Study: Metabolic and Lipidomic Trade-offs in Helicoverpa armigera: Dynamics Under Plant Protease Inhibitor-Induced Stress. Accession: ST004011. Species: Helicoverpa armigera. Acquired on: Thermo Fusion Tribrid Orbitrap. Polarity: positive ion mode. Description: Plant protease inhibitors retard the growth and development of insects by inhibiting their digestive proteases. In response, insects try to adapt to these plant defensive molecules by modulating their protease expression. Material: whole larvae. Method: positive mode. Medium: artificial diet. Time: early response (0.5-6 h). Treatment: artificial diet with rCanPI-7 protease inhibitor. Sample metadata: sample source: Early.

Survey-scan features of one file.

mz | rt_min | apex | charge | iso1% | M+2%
1052.653 | 2.27 | 2.3e5 | - | - | -
1119.649 | 2.27 | 2.3e5 | - | - | -
478.310 | 2.30 | 1.2e6 | - | - | -
339.287 | 2.30 | 1.0e6 | - | - | -
523.875 | 2.30 | 9.8e5 | - | - | -
517.828 | 2.30 | 2.8e5 | - | - | -
447.114 | 2.30 | 1.4e5 | - | - | -
520.379 | 2.33 | 1.2e6 | - | - | -
520.280 | 2.33 | 6.3e5 | - | - | -
520.255 | 2.33 | 5.8e5 | - | - | -
351.334 | 2.33 | 3.4e5 | - | - | -
501.274 | 2.36 | 5.8e5 | - | - | -
1030.132 | 2.36 | 3.0e5 | - | - | -
1001.578 | 2.38 | 8.8e5 | 1 | 54 | -
1043.624 | 2.38 | 5.4e5 | 1 | 62 | -
977.555 | 2.38 | 3.8e5 | - | - | -
308.293 | 2.38 | 2.9e5 | - | - | -
480.305 | 2.38 | 2.8e5 | - | - | -
520.294 | 2.41 | 9.7e5 | - | - | -
371.288 | 2.41 | 4.3e5 | - | - | -
478.322 | 2.41 | 2.6e5 | - | - | -
516.246 | 2.41 | 2.1e5 | - | - | -
386.324 | 2.44 | 1.2e5 | - | - | -
886.586 | 2.47 | 1.1e6 | 1 | 57 | 15
1006.624 | 2.47 | 1.1e6 | 1 | 58 | 16
928.633 | 2.47 | 6.0e5 | 1 | 45 | -
964.577 | 2.47 | 6.0e5 | 1 | 55 | 53
447.259 | 2.47 | 3.8e5 | - | - | -
520.393 | 2.47 | 3.4e5 | - | - | -
839.581 | 2.47 | 2.8e5 | - | - | -
817.600 | 2.47 | 2.3e5 | - | - | -
604.288 | 2.47 | 1.8e5 | - | - | -
473.395 | 2.47 | 1.5e5 | - | - | -
675.442 | 2.47 | 1.2e5 | - | - | -
1063.155 | 2.47 | 1.0e5 | - | - | -
392.277 | 2.50 | 2.4e5 | - | - | -
325.235 | 2.50 | 1.8e5 | - | - | -
1077.622 | 2.50 | 1.5e5 | - | - | -
1027.665 | 2.50 | 1.4e5 | - | - | -
263.235 | 2.50 | 1.2e5 | - | - | -
460.279 | 2.53 | 8.1e5 | 1 | 37 | -
978.558 | 2.53 | 2.4e5 | - | - | -
908.568 | 2.53 | 2.0e5 | 1 | 60 | -
1006.130 | 2.53 | 1.7e5 | - | - | -
366.334 | 2.53 | 1.3e5 | - | - | -
1035.573 | 2.53 | 1.3e5 | - | - | -
778.453 | 2.53 | 1.1e5 | - | - | -
1022.610 | 2.53 | 1.0e5 | - | - | -
1040.623 | 2.56 | 4.0e5 | 1 | 70 | -
466.289 | 2.56 | 1.5e5 | - | - | -
526.391 | 2.56 | 1.3e5 | - | - | -
579.289 | 2.56 | 1.1e5 | - | - | -
520.281 | 2.59 | 2.7e5 | - | - | -
1048.608 | 2.59 | 1.2e5 | 2 | 109 | -
606.336 | 2.59 | 1.1e5 | - | - | -
1031.094 | 2.62 | 2.2e5 | 2 | 65 | -
482.366 | 2.62 | 1.9e5 | - | - | -
491.426 | 2.62 | 1.2e5 | - | - | -
517.828 | 2.62 | 8.9e4 | - | - | -
373.292 | 2.62 | 8.7e4 | - | - | -
1009.568 | 2.62 | 6.0e4 | - | - | -
801.983 | 2.64 | 6.7e5 | 1 | 45 | -
330.321 | 2.64 | 4.0e5 | - | - | -
511.300 | 2.64 | 1.4e5 | - | - | -
803.488 | 2.64 | 1.4e5 | - | - | -
418.386 | 2.64 | 1.1e5 | - | - | -
1129.634 | 2.64 | 1.0e5 | - | - | -
347.217 | 2.64 | 7.8e4 | - | - | -
454.361 | 2.64 | 5.4e4 | - | - | -
559.295 | 2.67 | 9.7e5 | 1 | 11 | -
546.352 | 2.67 | 8.1e5 | 1 | 27 | -
1041.583 | 2.67 | 8.1e5 | 1 | 49 | 10
330.346 | 2.67 | 6.8e5 | - | - | -
355.282 | 2.67 | 5.7e5 | 1 | 24 | -
522.253 | 2.67 | 3.8e5 | - | - | -
1051.616 | 2.67 | 3.5e5 | 2 | 88 | -
1028.606 | 2.67 | 3.3e5 | 1 | 55 | -
914.604 | 2.67 | 2.9e5 | 1 | 48 | -
560.289 | 2.67 | 1.9e5 | - | - | -
972.596 | 2.67 | 1.5e5 | 1 | 77 | -
1042.084 | 2.67 | 1.3e5 | - | - | -
665.494 | 2.67 | 1.1e5 | - | - | -
584.223 | 2.67 | 9.3e4 | - | - | -
493.290 | 2.67 | 8.4e4 | - | - | -
500.262 | 2.67 | 7.5e4 | - | - | -
1023.558 | 2.67 | 7.1e4 | - | - | -
278.218 | 2.67 | 4.9e4 | - | - | -
840.567 | 2.70 | 6.9e5 | 1 | 58 | 16
610.305 | 2.70 | 6.7e5 | - | - | -
307.225 | 2.70 | 2.7e5 | - | - | -
546.276 | 2.70 | 2.0e5 | 1 | 41 | -
438.339 | 2.70 | 1.2e5 | - | - | -
791.951 | 2.70 | 1.2e5 | 2 | 61 | -
412.339 | 2.70 | 1.1e5 | - | - | -
1056.619 | 2.70 | 1.1e5 | 2 | 76 | -
999.536 | 2.70 | 1.0e5 | 1 | 62 | -
862.546 | 2.70 | 8.0e4 | - | - | -
678.474 | 2.70 | 7.4e4 | - | - | -
330.323 | 2.73 | 5.2e5 | - | - | -
330.325 | 2.73 | 3.0e5 | - | - | -
